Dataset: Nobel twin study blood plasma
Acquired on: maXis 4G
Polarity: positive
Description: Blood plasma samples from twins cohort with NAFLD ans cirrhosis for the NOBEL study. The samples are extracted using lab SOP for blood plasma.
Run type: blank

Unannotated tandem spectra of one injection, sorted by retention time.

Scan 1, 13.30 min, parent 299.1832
masses = [299.1843,207.1013,261.2206,83.9808,176.9696,153.0042,82.0268,255.1310,111.0803,147.0816,157.0621,162.9072,283.2570,169.0182]
heights = [1.00,0.10,0.10,0.09,0.09,0.09,0.08,0.08,0.08,0.08,0.08,0.07,0.07,0.06]

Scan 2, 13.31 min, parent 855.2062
masses = [855.2079,184.0739,355.0674,299.0620,372.0990,373.1031,146.9800,281.0493,285.0073,356.0724,446.1252,225.0446,223.0630,360.0381]
heights = [1.00,0.43,0.29,0.28,0.18,0.18,0.15,0.13,0.12,0.11,0.11,0.11,0.10,0.10]

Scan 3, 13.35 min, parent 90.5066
masses = [88.0029,89.0006,78.9978]
heights = [1.00,0.26,0.25]

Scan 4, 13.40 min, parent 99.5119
masses = [88.0049,98.0024,97.0080,79.9944,93.0005]
heights = [1.00,0.99,0.74,0.24,0.11]

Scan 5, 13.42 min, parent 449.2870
masses = [449.2874,80.9472,95.0835,365.1909,447.2867,142.0600,138.0583,447.3837,447.3232,123.0477,196.9841,311.1441,413.2281,265.0039]
heights = [1.00,0.17,0.14,0.14,0.13,0.13,0.12,0.11,0.11,0.10,0.10,0.10,0.10,0.10]

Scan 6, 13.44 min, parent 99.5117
masses = [97.0094,98.0080,88.0081,78.9986]
heights = [1.00,0.13,0.11,0.06]

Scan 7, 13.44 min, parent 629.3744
masses = [629.3737,626.3938,190.9015,625.3504,189.1185,627.4316,275.1008,266.9985,233.1496,251.0859,82.9437,361.9489,625.3943,303.1165]
heights = [1.00,0.27,0.13,0.10,0.08,0.08,0.08,0.08,0.07,0.07,0.07,0.07,0.07,0.07]

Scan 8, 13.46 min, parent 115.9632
masses = [115.9631,116.0689,115.0473,115.0869,116.0903,114.9529]
heights = [1.00,0.21,0.06,0.06,0.06,0.04]

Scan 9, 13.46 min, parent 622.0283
masses = [622.0267,604.6000,264.2707,190.9025,265.2693,413.9823,605.6038,619.4345,124.0845,212.9119,540.0133,125.9894,135.1112,353.9484]
heights = [1.00,0.22,0.22,0.14,0.11,0.11,0.09,0.08,0.08,0.08,0.07,0.06,0.06,0.06]

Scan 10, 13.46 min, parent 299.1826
masses = [299.1826,253.1782,249.2664,161.0936,281.2496,109.0999,134.0141,284.0403,162.9039,154.0624,126.1356,183.0946,280.2294]
heights = [1.00,0.10,0.07,0.07,0.07,0.06,0.06,0.06,0.06,0.05,0.05,0.03,0.02]

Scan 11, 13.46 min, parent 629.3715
masses = [629.3735,626.3934,191.9033,190.9017,265.2710,204.1480,627.5387,219.1712,326.9451,340.1864,440.7072,176.9942,437.2043,259.1279]
heights = [1.00,0.38,0.17,0.17,0.14,0.09,0.09,0.08,0.08,0.08,0.07,0.07,0.07,0.07]

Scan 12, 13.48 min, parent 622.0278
masses = [622.0303,264.2675,604.6068,540.0049,265.2735,190.9019,477.9971,605.6071,590.5394,182.9695,243.9347,269.9357,245.9374,267.9393]
heights = [1.00,0.39,0.38,0.18,0.14,0.13,0.11,0.10,0.08,0.08,0.08,0.08,0.08,0.06]

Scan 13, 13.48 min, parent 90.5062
masses = [78.9970,88.0042,83.9956]
heights = [1.00,1.00,0.35]

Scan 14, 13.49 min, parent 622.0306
masses = [622.0254,604.6040,264.2663,605.6023,190.9008,265.2771,236.2370,540.0067,477.9858,618.5339,417.3704,148.9299,210.9180,541.2261]
heights = [1.00,0.33,0.32,0.17,0.12,0.11,0.11,0.10,0.09,0.08,0.08,0.08,0.07,0.07]

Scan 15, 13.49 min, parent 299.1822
masses = [299.1846,253.1788,297.1650,297.3014,192.9812,197.1320,230.8994,153.0502,159.0944]
heights = [1.00,0.18,0.14,0.12,0.09,0.09,0.09,0.06,0.04]

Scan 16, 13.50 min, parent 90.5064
masses = [88.0043]
heights = [1.00]

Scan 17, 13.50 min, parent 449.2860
masses = [449.2837,155.0691,189.0502,407.2216,80.9479,114.8579,123.1179,133.0946,137.1314,163.0070,107.9677,186.0860,207.0454,302.8240]
heights = [1.00,0.17,0.13,0.13,0.12,0.11,0.11,0.11,0.10,0.10,0.10,0.10,0.10,0.10]

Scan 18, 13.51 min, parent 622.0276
masses = [622.0295,604.6046,264.2657,540.0059,265.2679,605.6116,274.9260,391.9786,282.2816,219.2287,601.5995,236.2362,248.9144,244.9222]
heights = [1.00,0.23,0.23,0.13,0.10,0.09,0.08,0.08,0.07,0.07,0.06,0.06,0.06,0.06]

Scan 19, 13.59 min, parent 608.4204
masses = [608.4232,605.4065,147.0564,82.9461,301.1936,589.5246,97.1005,445.1358,151.0049,95.0815,505.3313,161.0944,312.1813,560.1448]
heights = [1.00,0.11,0.09,0.07,0.07,0.07,0.07,0.07,0.06,0.06,0.06,0.06,0.06,0.06]

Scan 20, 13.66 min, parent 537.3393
masses = [537.3372,282.2717,489.8069,318.7910,535.3312,381.7999,281.2959,471.7986,273.7946,413.3192,203.8439,280.7986,535.3671,198.8690]
heights = [1.00,0.19,0.14,0.12,0.11,0.10,0.10,0.09,0.09,0.08,0.08,0.08,0.08,0.08]

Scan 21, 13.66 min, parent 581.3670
masses = [581.3645,191.9004,447.1583,579.3676,326.2736,524.9753,501.1825,151.0588,578.2898,527.2645,477.4473,242.8493,415.0239,109.0627]
heights = [1.00,0.14,0.09,0.08,0.08,0.07,0.07,0.07,0.07,0.06,0.06,0.06,0.06,0.06]

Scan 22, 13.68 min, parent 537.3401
masses = [537.3386,282.2869,507.8188,535.3131,188.0717,172.8578,168.8779,190.8967,489.8162,121.0157,299.0724,90.9814,198.8623,284.8116]
heights = [1.00,0.17,0.11,0.11,0.10,0.09,0.09,0.09,0.09,0.08,0.08,0.08,0.08,0.08]

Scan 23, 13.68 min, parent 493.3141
masses = [493.3159,80.9497,318.8009,184.8844,489.8017,379.8216,259.2061,449.2344,445.9890,211.0161,308.8100,368.9998,487.8061,137.1329]
heights = [1.00,0.23,0.14,0.12,0.12,0.11,0.10,0.10,0.10,0.10,0.09,0.09,0.09,0.09]

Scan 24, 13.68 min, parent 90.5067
masses = [88.0022,79.9945]
heights = [1.00,0.95]

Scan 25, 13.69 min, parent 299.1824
masses = [299.1813,253.1776,139.9737,239.0920,212.0898,297.0328,264.0972,141.0891,80.9482,176.1508,187.1902,276.9740,297.1370,158.9678]
heights = [1.00,0.06,0.05,0.04,0.04,0.03,0.03,0.03,0.03,0.03,0.03,0.03,0.03,0.02]

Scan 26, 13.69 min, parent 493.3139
masses = [493.3140,489.8056,487.8163,285.8270,316.7923,491.4323,363.7936,358.2369,217.0363,368.2524,96.9256,158.9647,311.1382,469.8043]
heights = [1.00,0.22,0.12,0.10,0.09,0.09,0.09,0.08,0.08,0.08,0.07,0.07,0.07,0.06]

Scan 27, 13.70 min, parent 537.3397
masses = [537.3408,489.8007,535.2772,344.7874,170.9947,280.8703,237.1137,155.0712,281.1004,328.8231,369.1962,535.3469,282.2846,480.1666]
heights = [1.00,0.20,0.16,0.11,0.11,0.10,0.09,0.09,0.08,0.08,0.08,0.08,0.07,0.07]

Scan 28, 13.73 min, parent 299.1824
masses = [299.1853,285.0387,253.1754,254.1792,188.0812,176.9698,297.1694,225.0458,251.0828,255.1240,95.0493,297.2395,198.8640]
heights = [1.00,0.10,0.10,0.09,0.09,0.08,0.08,0.07,0.07,0.07,0.06,0.06,0.04]

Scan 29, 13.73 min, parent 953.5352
masses = [163.1116,563.2302,731.4109,619.2863,729.2955,675.3510,732.4197,564.2288,676.3468,205.1221,184.0730,620.2828,730.2943,415.1764]
heights = [1.00,0.93,0.60,0.56,0.46,0.34,0.33,0.25,0.25,0.25,0.21,0.18,0.17,0.17]

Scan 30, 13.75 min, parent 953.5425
masses = [163.1109,563.2277,619.2902,675.3515,731.4171,620.2964,564.2345,729.2879,732.4263,785.3620,107.0494,676.3705,83.0485,415.1678]
heights = [1.00,0.77,0.57,0.44,0.35,0.26,0.26,0.22,0.16,0.15,0.15,0.11,0.11,0.10]
